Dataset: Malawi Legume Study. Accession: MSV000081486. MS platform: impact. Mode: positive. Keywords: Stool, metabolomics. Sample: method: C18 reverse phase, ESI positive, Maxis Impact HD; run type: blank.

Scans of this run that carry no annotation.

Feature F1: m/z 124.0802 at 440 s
m/z;intensidad [%]
107.053;100

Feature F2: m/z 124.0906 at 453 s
m/z;intensidad [%]
83.059;100

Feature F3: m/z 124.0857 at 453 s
m/z;intensidad [%]
83.058;2
84.047;2
86.083;2
107.059;2
124.087;100

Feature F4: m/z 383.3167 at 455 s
m/z;intensidad [%]
125.062;48
177.088;64
193.097;61
264.275;55
296.786;48
338.341;48
366.219;45
366.369;70
381.133;50
381.326;100

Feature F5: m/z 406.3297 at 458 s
m/z;intensidad [%]
133.085;9
184.072;38
264.272;13
265.280;11
277.146;8
353.178;9
360.318;14
361.319;10
391.195;9
406.328;100

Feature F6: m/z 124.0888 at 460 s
m/z;intensidad [%]
96.082;2
124.087;100

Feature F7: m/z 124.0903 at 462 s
m/z;intensidad [%]
82.066;2
95.052;1
108.067;3
116.975;3
124.088;100

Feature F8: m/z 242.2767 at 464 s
m/z;intensidad [%]
85.103;100
128.028;47
158.064;31
169.083;51
179.007;57
185.884;31

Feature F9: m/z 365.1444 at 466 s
m/z;intensidad [%]
80.948;25
85.098;27
149.023;100
158.073;26
160.113;31
165.092;38
194.093;40
203.059;28
226.946;20
363.131;26

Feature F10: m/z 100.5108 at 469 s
m/z;intensidad [%]
83.085;33
88.004;41
97.009;100

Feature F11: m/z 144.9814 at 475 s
m/z;intensidad [%]
85.041;7
102.952;7
104.048;21
121.967;100
131.954;5
135.968;7
144.983;40

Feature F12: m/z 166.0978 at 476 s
m/z;intensidad [%]
84.066;9
124.085;100
125.072;10
149.075;6
149.088;8
166.098;88

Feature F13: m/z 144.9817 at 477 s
m/z;intensidad [%]
85.042;18
96.930;5
104.044;11
121.966;100
123.966;9
127.972;6
130.026;8
131.959;13
135.973;10
144.980;36

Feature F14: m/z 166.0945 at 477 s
m/z;intensidad [%]
123.089;8
124.086;53
125.084;8
148.087;6
149.084;7
152.962;10
166.096;100

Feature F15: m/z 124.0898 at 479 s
m/z;intensidad [%]
83.061;2
116.972;2
121.005;1
124.087;100

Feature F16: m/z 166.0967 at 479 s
m/z;intensidad [%]
81.041;6
84.046;7
109.067;8
124.088;87
125.090;7
148.083;12
149.073;10
149.093;8
166.096;100

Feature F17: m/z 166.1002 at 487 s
m/z;intensidad [%]
83.054;5
124.087;60
125.043;4
125.072;15
125.090;11
145.075;3
149.070;3
151.009;4
155.971;5
166.096;100

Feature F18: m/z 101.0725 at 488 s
m/z;intensidad [%]
83.086;6
101.071;100

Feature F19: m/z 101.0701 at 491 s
m/z;intensidad [%]
80.994;9
83.087;6
98.009;11
99.007;8
101.072;100

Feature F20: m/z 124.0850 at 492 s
m/z;intensidad [%]
83.060;1
115.960;1
124.087;100

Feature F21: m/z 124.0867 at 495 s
m/z;intensidad [%]
83.062;1
124.087;100

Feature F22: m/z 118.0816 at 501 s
m/z;intensidad [%]
76.933;100
94.003;100
94.937;56
100.111;49

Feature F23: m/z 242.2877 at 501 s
m/z;intensidad [%]
155.970;25
184.172;49
184.883;100
189.162;28
217.933;38
218.860;34
223.166;34
225.830;43
228.895;32
240.131;29

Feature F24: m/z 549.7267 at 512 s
m/z;intensidad [%]
184.889;39
296.260;42
298.347;100
299.309;51
313.298;32
371.217;39
419.474;34
473.010;33
506.142;33
547.498;40

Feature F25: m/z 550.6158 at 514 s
m/z;intensidad [%]
80.947;74
117.090;95
137.110;64
184.889;90
185.117;74
233.177;83
298.343;100
313.313;60
343.771;60
547.490;83

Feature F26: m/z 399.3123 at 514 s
m/z;intensidad [%]
184.887;14
208.912;8
247.929;9
299.192;7
367.992;10
378.000;9
378.761;10
379.003;9
397.183;10
399.308;100

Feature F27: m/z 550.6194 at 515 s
m/z;intensidad [%]
87.046;39
101.098;36
184.888;100
186.123;47
191.952;32
200.978;28
298.343;50
299.355;32
323.247;34
328.984;32

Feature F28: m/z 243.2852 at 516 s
m/z;intensidad [%]
90.977;27
184.883;27
198.090;24
228.900;35
241.141;23
243.285;100

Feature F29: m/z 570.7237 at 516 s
m/z;intensidad [%]
99.078;8
175.128;14
200.010;8
254.810;8
284.311;12
292.845;8
313.736;8
429.262;9
552.065;9
570.720;100

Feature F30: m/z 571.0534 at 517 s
m/z;intensidad [%]
88.046;9
115.074;7
167.105;7
175.133;7
215.148;7
225.147;8
345.772;7
495.315;8
568.396;7
571.054;100
